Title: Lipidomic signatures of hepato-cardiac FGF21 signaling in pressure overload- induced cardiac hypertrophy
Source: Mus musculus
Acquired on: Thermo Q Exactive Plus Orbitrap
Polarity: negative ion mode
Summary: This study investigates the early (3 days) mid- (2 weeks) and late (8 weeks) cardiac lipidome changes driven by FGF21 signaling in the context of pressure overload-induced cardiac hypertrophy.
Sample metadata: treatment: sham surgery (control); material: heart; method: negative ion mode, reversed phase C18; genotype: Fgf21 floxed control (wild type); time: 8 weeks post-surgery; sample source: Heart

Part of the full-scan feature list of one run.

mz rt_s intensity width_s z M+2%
232.9296 866 7.6e4 82 - -
453.0184 866 6.5e4 8 - -
243.8242 867 3.7e5 55 - -
206.9417 867 3.3e5 22 - -
334.8558 867 2.0e5 55 - -
236.9300 867 1.8e5 22 - -
333.8567 867 1.8e5 48 - -
887.7243 867 1.2e5 8 1 -
230.9313 867 1.0e5 53 - -
180.8894 867 6.6e4 55 - -
192.8895 867 2.7e5 69 - -
233.9304 867 1.3e5 89 - -
779.5994 868 2.8e5 6 1 -
1004.7702 868 1.0e5 4 1 -
203.9403 869 3.1e5 22 - -
220.8769 869 2.0e5 68 - -
916.7031 869 1.2e5 8 1 -
547.0218 869 7.6e4 233 - -
208.8484 871 9.5e4 8 - -
160.9727 871 6.3e4 14 - -
327.1916 871 6.8e4 8 - -
828.6502 872 1.4e5 4 1 -
221.0242 872 6.8e4 82 - -
177.8880 872 6.2e4 25 - -
271.0213 872 5.9e4 44 - -
684.6077 873 4.1e5 3 1 34
1012.7756 873 2.4e5 5 1 32
826.5119 873 7.7e4 3 - -
212.9974 873 8.7e4 64 - -
312.1677 873 6.3e4 41 - -
1038.7917 874 1.0e5 5 1 -
707.0540 874 6.2e4 7 - -
161.8845 875 3.5e5 26 - -
245.0041 876 6.2e4 6 - -
286.1413 876 6.0e4 20 - -
1493.9507 877 2.6e5 6 1 -
298.9964 877 6.5e4 8 - -
395.0155 877 6.5e4 70 - -
208.9836 877 6.1e4 7 - -
609.0389 877 6.5e4 19 - -
230.9879 878 8.0e4 29 - -
303.0075 878 7.3e4 48 - -
839.6203 878 6.0e4 14 - -
363.0095 879 6.6e4 17 - -
353.2164 879 6.6e4 110 - -
599.0353 879 6.3e4 76 - -
697.0509 879 6.3e4 30 - -
771.4801 880 1.3e5 7 2 -
259.0011 880 1.2e5 374 - -
267.0065 880 7.4e4 371 - -
1056.8023 883 3.0e5 5 1 22
181.8562 883 2.5e5 9 - -
150.8884 883 2.4e5 14 - -
211.8463 883 1.9e5 11 - -
212.8452 883 1.9e5 11 - -
195.8101 883 1.5e5 6 - -
239.8683 883 1.3e5 6 - -
396.1470 883 9.6e4 6 - -
152.8854 883 9.5e4 14 - -
237.8675 883 9.0e4 8 - -
233.8695 883 8.2e4 5 - -
641.0452 883 6.8e4 99 - -
304.8663 883 6.1e4 6 - -
205.8771 884 4.0e5 5 - -
794.6230 884 4.0e5 4 1 -
180.8552 884 4.0e5 9 - -
214.8509 884 3.7e5 11 - -
211.8494 884 3.6e5 7 - -
179.8561 884 3.6e5 9 - -
208.8484 884 3.5e5 8 - -
201.8792 884 3.2e5 6 - -
214.8459 884 3.1e5 11 - -
192.8555 884 3.0e5 4 - -
170.8322 884 2.7e5 5 - -
161.9125 884 2.5e5 5 - -
206.8785 884 2.4e5 5 - -
696.6522 884 2.3e5 4 1 -
219.8748 884 2.3e5 5 - -
178.8554 884 2.3e5 10 - -
209.8800 884 2.2e5 6 - -
184.8577 884 2.2e5 11 - -
203.8775 884 2.2e5 5 - -
199.8503 884 2.2e5 5 - -
197.8514 884 2.2e5 5 - -
195.8544 884 2.1e5 4 - -
163.8392 884 2.0e5 4 - -
197.8072 884 1.9e5 5 - -
165.8362 884 1.9e5 4 - -
168.8352 884 1.8e5 6 - -
218.8773 884 1.5e5 8 - -
335.8568 884 1.4e5 55 - -
173.8813 884 1.4e5 5 - -
153.8674 884 1.4e5 4 - -
213.8465 884 1.3e5 6 - -
172.8292 884 1.3e5 4 - -
249.8920 884 1.2e5 4 - -
216.8480 884 1.2e5 11 - -
189.8606 884 1.0e5 4 - -
199.8042 884 9.7e4 4 - -
410.1626 884 9.6e4 5 - -
234.8197 884 9.4e4 12 - -
236.8686 884 9.0e4 6 - -
421.0125 884 8.4e4 17 - -
187.0967 884 5.9e4 69 - -
210.8456 885 1.2e5 11 - -
1419.9357 885 7.3e4 4 - -
610.5620 886 6.2e4 12 - -
1469.9507 887 2.5e5 5 1 -
675.0480 887 7.1e4 25 - -
238.9322 887 6.5e4 12 - -
651.0493 888 7.7e4 16 - -
708.6524 889 3.5e5 4 1 -
245.0041 889 6.8e4 14 - -
230.9883 889 6.5e4 19 - -
367.0043 890 9.4e4 49 - -
669.0398 890 6.0e4 10 - -
453.0185 890 6.3e4 22 - -
545.0259 891 7.4e4 99 - -
212.9972 891 6.5e4 2 - -
317.0070 892 6.1e4 22 - -
445.0322 892 8.5e4 45 - -
429.0373 892 6.0e4 54 - -
507.0287 893 7.6e4 36 - -
591.0480 893 7.1e4 148 - -
589.0322 893 7.0e4 66 - -
839.6203 893 6.4e4 7 - -
859.5889 894 2.0e5 14 - -
234.9997 894 8.3e4 161 - -
413.0261 894 8.1e4 46 - -
635.0545 894 6.3e4 38 - -
587.0358 894 6.1e4 52 - -
158.8919 895 3.2e5 7 - -
214.8459 895 1.8e5 8 - -
334.8558 895 9.8e4 7 - -
481.0133 895 8.8e4 55 - -
463.0229 895 7.6e4 82 - -
206.8785 895 7.4e4 7 - -
519.0271 895 7.3e4 90 - -
493.0133 895 7.2e4 23 - -
391.0025 895 6.8e4 37 - -
177.8880 895 6.0e4 5 - -
206.8501 896 2.8e5 8 - -
336.8565 896 1.5e5 7 - -
162.8873 896 6.5e4 15 - -
179.8592 896 3.4e5 7 - -
210.8480 896 3.3e5 7 - -
176.8585 896 2.8e5 7 - -
245.8948 896 2.0e5 5 - -
179.8561 896 1.8e5 7 - -
184.8578 896 1.1e5 8 - -
1040.8071 896 1.0e5 5 - -
244.8972 896 9.8e4 4 - -
330.8577 896 9.2e4 9 - -
843.5940 896 9.1e4 11 1 -
213.8465 896 7.6e4 7 - -
216.8480 896 7.4e4 8 - -
613.0511 896 6.2e4 32 - -
208.8485 897 1.7e5 7 - -
245.0042 897 6.8e4 6 - -
258.9010 897 6.5e4 5 - -
1395.9345 898 1.0e5 4 1 -
212.9974 899 1.1e5 42 - -
337.2063 899 9.6e4 12 - -
661.0323 899 6.3e4 5 - -
631.0419 899 6.2e4 22 - -
461.0438 899 6.0e4 17 - -
573.0372 899 7.0e4 12 - -
449.0071 899 6.8e4 14 - -
477.0382 899 6.8e4 84 - -
285.0007 900 6.5e4 16 - -
725.6423 901 2.4e5 8 1 -
746.6156 901 2.4e5 9 1 -
581.5272 901 1.3e5 15 1 -
709.6475 901 8.3e4 11 - -
1027.8680 901 6.7e4 17 1 -
701.5852 901 6.6e4 9 - -
555.0297 901 6.0e4 38 - -
473.2829 901 1.9e5 11 1 -
228.1350 901 6.2e4 10 - -
1469.9477 902 2.8e5 6 1 -
158.8918 902 1.4e5 3 - -
605.0266 902 7.3e4 8 - -
673.0518 902 6.2e4 32 - -
481.3329 903 6.5e4 10 - -
657.0572 903 6.5e4 72 - -
619.0423 903 6.5e4 39 - -
347.0138 903 6.4e4 8 - -
595.0229 903 6.2e4 40 - -
325.1811 903 2.1e5 6 - -
722.6679 903 8.7e4 4 1 -
559.0415 903 7.2e4 78 - -
417.0175 903 6.2e4 98 - -
230.9881 904 9.5e4 9 - -
629.0256 904 6.3e4 40 - -
551.0336 904 8.1e4 208 - -
610.5618 904 6.7e4 20 - -
669.0399 904 6.3e4 41 - -
301.0119 904 6.1e4 9 - -
705.0581 904 6.0e4 26 - -
736.4882 905 6.5e4 5 2 -
